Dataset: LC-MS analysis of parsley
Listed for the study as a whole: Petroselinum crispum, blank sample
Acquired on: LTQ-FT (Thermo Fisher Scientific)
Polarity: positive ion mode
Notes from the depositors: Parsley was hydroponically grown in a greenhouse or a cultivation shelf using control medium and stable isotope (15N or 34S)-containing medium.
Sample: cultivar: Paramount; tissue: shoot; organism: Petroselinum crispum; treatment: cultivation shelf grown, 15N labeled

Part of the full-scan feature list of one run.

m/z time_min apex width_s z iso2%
450.506 56.28 5.6e4 45 - -
518.588 56.28 4.7e4 45 - -
866.675 56.28 3.9e4 13 - -
481.134 56.31 7.9e4 53 - -
483.073 56.31 7.8e4 49 - -
395.083 56.31 6.3e4 14 - -
1144.725 56.31 5.7e4 9 - -
607.129 56.31 5.6e4 16 - -
490.171 56.31 5.1e4 27 - -
517.469 56.31 4.5e4 44 - -
705.182 56.31 4.0e4 25 - -
1105.764 56.34 8.7e4 29 - -
674.483 56.34 7.8e4 49 - -
1117.171 56.34 7.8e4 34 - -
615.794 56.34 6.4e4 51 - -
671.963 56.34 5.3e4 44 - -
960.959 56.34 3.9e4 53 - -
560.134 56.37 9.4e4 36 - -
1105.750 56.37 8.6e4 27 - -
578.118 56.37 6.4e4 38 - -
502.623 56.37 6.2e4 25 - -
1139.268 56.37 5.9e4 32 - -
611.604 56.37 5.3e4 40 - -
957.123 56.37 4.9e4 53 - -
483.723 56.37 4.8e4 47 - -
564.721 56.37 4.5e4 44 - -
359.076 56.37 4.5e4 18 - -
502.613 56.37 4.0e4 16 - -
394.917 56.37 3.7e4 18 - -
448.260 56.37 3.5e4 47 - -
560.321 56.40 1.2e5 51 - -
1124.113 56.40 1.1e5 47 - -
377.087 56.40 1.1e5 13 - -
563.835 56.40 9.3e4 51 - -
552.883 56.40 9.2e4 20 - -
397.102 56.40 9.1e4 20 - -
771.178 56.40 8.2e4 32 - -
691.096 56.40 7.3e4 25 - -
482.102 56.40 7.2e4 49 - -
562.073 56.40 6.9e4 47 - -
